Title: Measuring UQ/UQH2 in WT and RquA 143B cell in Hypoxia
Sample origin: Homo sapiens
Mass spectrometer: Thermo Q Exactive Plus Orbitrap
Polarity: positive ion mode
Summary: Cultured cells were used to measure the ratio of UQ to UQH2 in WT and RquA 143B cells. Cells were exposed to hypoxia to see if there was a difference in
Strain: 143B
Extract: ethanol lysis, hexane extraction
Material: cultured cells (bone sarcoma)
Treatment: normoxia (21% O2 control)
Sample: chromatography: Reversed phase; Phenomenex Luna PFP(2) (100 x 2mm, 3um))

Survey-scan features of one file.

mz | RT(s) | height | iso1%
778.572 | 283 | 2.6e5 | -
628.603 | 283 | 7.6e6 | 48
646.613 | 283 | 7.0e6 | 48
668.595 | 283 | 3.5e6 | 47
788.616 | 283 | 3.0e6 | 47
602.588 | 283 | 3.0e6 | 43
746.605 | 283 | 2.3e6 | 49
761.588 | 283 | 2.2e6 | -
774.635 | 283 | 1.9e6 | 48
732.555 | 283 | 1.4e6 | 48
734.569 | 283 | 1.3e6 | 42
772.622 | 283 | 1.1e6 | 50
748.619 | 283 | 1.0e6 | 41
796.612 | 283 | 9.7e5 | 48
720.590 | 283 | 9.5e5 | 46
706.535 | 283 | 9.4e5 | 45
703.575 | 283 | 8.2e5 | 49
782.569 | 283 | 7.4e5 | 47
810.591 | 283 | 5.9e5 | 48
763.601 | 283 | 5.1e5 | -
610.595 | 283 | 4.4e5 | 50
848.690 | 283 | 4.0e5 | 60
823.641 | 283 | 3.6e5 | 67
759.572 | 283 | 3.2e5 | -
634.628 | 283 | 2.9e5 | -
814.630 | 283 | 2.9e5 | -
744.588 | 283 | 2.9e5 | 57
798.638 | 283 | 2.8e5 | 43
820.611 | 283 | 2.7e5 | -
800.647 | 283 | 2.6e5 | 46
718.572 | 283 | 2.6e5 | -
776.656 | 283 | 2.3e5 | -
780.581 | 283 | 2.3e5 | -
864.652 | 283 | 2.2e5 | 51
754.556 | 283 | 2.1e5 | 49
692.558 | 283 | 1.7e5 | -
620.599 | 283 | 2.5e6 | 43
808.578 | 283 | 5.5e5 | 51
816.647 | 283 | 3.6e5 | 48
642.578 | 284 | 1.3e6 | 41
616.565 | 284 | 2.8e5 | -
634.641 | 286 | 2.1e5 | -
656.595 | 289 | 4.7e5 | 46
634.614 | 289 | 1.0e6 | 46
616.605 | 289 | 1.0e6 | 44
660.623 | 290 | 1.9e5 | 47
638.655 | 291 | 1.7e5 | 47
610.613 | 291 | 4.9e5 | 42
608.596 | 292 | 3.1e5 | 44
862.714 | 292 | 5.6e5 | 63
840.739 | 292 | 2.5e5 | 62
603.522 | 292 | 3.9e5 | 39
704.578 | 293 | 2.4e5 | -
645.541 | 293 | 2.1e5 | 30
647.459 | 293 | 1.1e7 | 47
814.631 | 293 | 2.7e5 | -
794.580 | 293 | 1.8e5 | -
836.621 | 293 | 1.7e5 | -
823.631 | 293 | 2.2e5 | -
750.408 | 294 | 8.1e5 | 51
672.617 | 294 | 4.7e5 | -
670.610 | 294 | 4.2e6 | 47
610.185 | 295 | 2.9e6 | 59
648.629 | 295 | 8.4e6 | 47
630.619 | 295 | 8.0e6 | 47
686.584 | 295 | 2.5e5 | 48
674.643 | 296 | 3.2e5 | 51
656.635 | 296 | 2.5e5 | -
636.626 | 297 | 1.7e5 | 46
612.608 | 297 | 1.6e6 | -
616.638 | 297 | 3.5e5 | -
604.604 | 298 | 2.0e6 | 45
622.614 | 298 | 1.8e6 | 46
644.593 | 298 | 4.2e5 | 49
606.619 | 301 | 5.2e5 | 42
650.643 | 302 | 1.2e6 | 46
662.645 | 303 | 3.6e5 | -
663.639 | 303 | 1.8e5 | -
644.635 | 303 | 3.5e5 | 46
628.621 | 303 | 2.3e5 | 46
624.629 | 305 | 3.4e5 | 46
610.592 | 305 | 3.0e5 | -
852.688 | 305 | 1.8e5 | 69
684.628 | 305 | 1.7e5 | -
618.618 | 306 | 8.6e5 | 46
636.629 | 306 | 7.8e5 | 45
616.631 | 306 | 2.2e5 | -
658.610 | 306 | 3.8e5 | 48
600.609 | 309 | 3.3e5 | 51
638.653 | 310 | 3.5e5 | -
616.587 | 310 | 3.3e5 | -
640.642 | 310 | 2.1e5 | -
615.586 | 311 | 7.4e5 | -
676.660 | 311 | 8.0e5 | 50
658.650 | 311 | 7.1e5 | 48
698.642 | 311 | 2.3e5 | 52
684.203 | 313 | 3.0e6 | 66
660.662 | 313 | 1.8e5 | -
780.625 | 313 | 2.0e5 | 62
632.634 | 314 | 5.2e6 | 47
650.645 | 314 | 5.0e6 | 47
672.626 | 314 | 1.3e6 | 46
615.622 | 315 | 6.2e5 | -
864.680 | 316 | 3.0e5 | 64
634.647 | 316 | 1.4e6 | 39
616.633 | 316 | 2.8e5 | -
608.642 | 317 | 2.5e5 | 44
652.660 | 324 | 6.6e5 | 46
864.710 | 325 | 1.8e5 | -
664.660 | 326 | 2.7e5 | 48
646.651 | 326 | 2.6e5 | 47
864.728 | 326 | 1.8e5 | 64
615.630 | 329 | 7.9e5 | 43
628.626 | 329 | 2.3e5 | -
636.666 | 336 | 5.9e5 | 45
678.676 | 337 | 4.5e5 | 48
660.665 | 337 | 4.3e5 | 48
886.644 | 339 | 1.7e5 | 61
848.691 | 339 | 7.5e6 | 64
870.583 | 344 | 2.4e5 | 54
760.221 | 346 | 9.1e5 | -
758.222 | 347 | 1.5e6 | 71
761.220 | 347 | 4.3e5 | 50
863.691 | 355 | 2.4e5 | 72
880.719 | 355 | 2.5e5 | 67
885.672 | 355 | 1.6e5 | 64
853.725 | 395 | 2.0e5 | 59
832.240 | 398 | 4.5e5 | 79
907.772 | 422 | 2.2e5 | 61
881.756 | 426 | 4.5e5 | 60
897.730 | 426 | 2.9e5 | 58
876.803 | 426 | 2.1e5 | 60
855.740 | 430 | 2.5e5 | -
907.260 | 462 | 2.6e5 | -
909.789 | 462 | 1.7e5 | 66
906.259 | 463 | 2.9e5 | -
908.258 | 463 | 2.3e5 | -
732.831 | 482 | 1.9e5 | -
760.864 | 486 | 3.0e5 | 58
788.894 | 527 | 4.0e5 | -
789.897 | 528 | 2.4e5 | -
812.510 | 582 | 3.0e5 | -
811.609 | 583 | 6.6e5 | -
865.656 | 583 | 3.7e5 | -
849.658 | 583 | 3.0e5 | -
862.642 | 583 | 2.8e5 | 68
866.675 | 583 | 2.2e5 | -
790.529 | 583 | 1.2e7 | 51
774.643 | 583 | 7.1e6 | 46
786.602 | 583 | 5.7e6 | 48
772.623 | 583 | 4.5e6 | 48
722.508 | 583 | 3.5e6 | 47
822.634 | 583 | 2.5e6 | 53
706.554 | 583 | 2.2e6 | -
792.553 | 583 | 2.2e6 | -
797.605 | 583 | 1.6e6 | -
820.622 | 583 | 1.5e6 | 54
782.581 | 583 | 1.4e6 | 45
838.639 | 583 | 1.2e6 | 49
770.613 | 583 | 1.2e6 | 48
798.639 | 583 | 1.1e6 | -
800.655 | 583 | 1.0e6 | 49
836.627 | 583 | 1.0e6 | 53
794.608 | 583 | 9.4e5 | 46
744.592 | 583 | 9.1e5 | 49
649.518 | 583 | 6.3e5 | 39
834.610 | 583 | 6.0e5 | 47
825.658 | 583 | 4.8e5 | -
826.677 | 583 | 4.2e5 | 45
850.658 | 583 | 4.1e5 | -
623.503 | 583 | 3.0e5 | -
868.680 | 583 | 2.9e5 | 53
832.592 | 583 | 2.5e5 | -
710.512 | 583 | 2.4e5 | -
676.487 | 583 | 1.7e5 | 41
760.586 | 583 | 1.1e7 | 46
764.518 | 583 | 5.3e6 | 50
793.579 | 583 | 7.2e5 | -
804.601 | 583 | 6.5e5 | 42
785.595 | 583 | 4.0e5 | -
702.507 | 583 | 3.5e5 | -
797.022 | 583 | 2.9e5 | -
846.628 | 583 | 1.7e5 | 54
720.590 | 583 | 2.9e6 | 46
733.557 | 583 | 1.8e6 | -
808.592 | 583 | 1.7e6 | 54
707.533 | 583 | 1.0e6 | -
842.671 | 583 | 8.4e5 | 56
812.630 | 583 | 8.2e5 | -
864.652 | 583 | 7.1e5 | -
848.650 | 583 | 5.2e5 | -
799.655 | 583 | 4.2e5 | -
714.509 | 583 | 3.5e5 | 43
852.671 | 583 | 2.9e5 | -
901.510 | 583 | 1.7e5 | 72
779.028 | 583 | 1.7e5 | -
693.563 | 583 | 1.7e5 | -
788.617 | 583 | 1.4e7 | 48
748.529 | 583 | 9.0e6 | -
746.600 | 583 | 8.6e6 | 46
740.523 | 583 | 6.7e6 | 48
762.602 | 583 | 4.7e6 | 37
796.601 | 583 | 3.4e6 | -
780.591 | 583 | 2.1e6 | 45
735.574 | 583 | 1.5e6 | 27
754.577 | 583 | 1.5e6 | 47
810.603 | 583 | 1.4e6 | -
768.549 | 583 | 1.4e6 | -
750.527 | 583 | 1.4e6 | -
778.574 | 583 | 1.4e6 | 52
749.628 | 583 | 8.9e5 | -
752.550 | 583 | 8.5e5 | 66
847.456 | 583 | 6.3e5 | 78
817.678 | 583 | 6.0e5 | -
729.596 | 583 | 4.7e5 | -
730.589 | 583 | 4.2e5 | 44
840.661 | 583 | 3.8e5 | -
728.548 | 583 | 3.2e5 | -
821.448 | 583 | 2.7e5 | -
790.043 | 583 | 2.5e5 | -
763.004 | 583 | 2.2e5 | -
818.045 | 583 | 2.1e5 | -
791.023 | 583 | 2.0e5 | -
828.673 | 583 | 1.7e5 | -
624.505 | 583 | 1.7e5 | -
813.689 | 583 | 2.1e6 | -
769.562 | 583 | 5.0e5 | -
776.022 | 583 | 4.3e5 | 85
755.019 | 583 | 3.4e5 | -
846.463 | 583 | 3.2e5 | -
664.492 | 583 | 2.6e5 | 33
761.041 | 583 | 2.6e5 | -
738.508 | 583 | 2.3e5 | -
783.033 | 583 | 1.8e5 | -
768.043 | 583 | 1.7e5 | -
863.497 | 583 | 2.9e5 | 68
798.014 | 583 | 2.5e5 | 60
789.050 | 583 | 2.1e5 | -
792.022 | 583 | 2.1e5 | -
793.029 | 583 | 2.1e5 | -
794.006 | 583 | 1.9e5 | -
751.007 | 583 | 1.7e5 | -
822.462 | 583 | 3.6e5 | -
841.726 | 583 | 3.0e5 | -
775.034 | 583 | 3.0e5 | -
891.541 | 583 | 2.5e5 | 67
785.017 | 583 | 2.3e5 | -
796.069 | 583 | 2.2e5 | -
862.482 | 583 | 2.2e5 | -
890.527 | 583 | 2.0e5 | -
717.568 | 583 | 2.0e5 | -
850.493 | 583 | 1.8e5 | -
774.053 | 583 | 1.8e5 | -
806.463 | 584 | 3.6e5 | -
853.501 | 584 | 2.5e5 | 60
797.446 | 584 | 2.4e5 | -
777.019 | 584 | 2.4e5 | 83
784.025 | 584 | 2.4e5 | -
818.564 | 584 | 2.3e5 | 65
835.455 | 584 | 2.2e5 | -
807.479 | 584 | 2.2e5 | -
762.043 | 584 | 1.8e5 | -
865.512 | 584 | 1.7e5 | 62
837.497 | 584 | 1.7e5 | -
726.560 | 584 | 1.7e5 | 71
733.041 | 584 | 1.7e5 | -
837.640 | 584 | 3.1e5 | -
861.477 | 584 | 2.0e5 | -
756.018 | 584 | 1.9e5 | -
803.065 | 584 | 1.7e5 | -
803.496 | 584 | 2.0e5 | -
697.898 | 584 | 3.1e5 | 97
754.030 | 584 | 2.4e5 | -
844.467 | 584 | 1.7e5 | -
848.654 | 584 | 3.2e5 | -
804.463 | 584 | 3.0e5 | -
805.434 | 584 | 5.5e5 | -
764.014 | 584 | 2.7e5 | 66
798.463 | 584 | 1.8e5 | -
840.642 | 584 | 2.3e5 | -
698.903 | 584 | 1.9e5 | 57
823.464 | 584 | 4.5e5 | 70
607.503 | 584 | 2.2e5 | -
862.655 | 584 | 1.7e5 | -
748.518 | 585 | 9.1e6 | 49
751.531 | 585 | 3.9e5 | -
786.007 | 585 | 1.7e5 | -
815.706 | 585 | 2.5e6 | 55
806.607 | 585 | 2.6e5 | -
850.665 | 585 | 2.2e5 | -
788.060 | 585 | 1.8e5 | -
862.636 | 586 | 2.0e5 | -
840.664 | 586 | 1.9e5 | -
776.665 | 586 | 4.6e5 | -
802.649 | 586 | 2.2e5 | -
802.660 | 587 | 1.8e5 | -
764.526 | 590 | 2.9e5 | -
776.639 | 590 | 2.3e5 | -
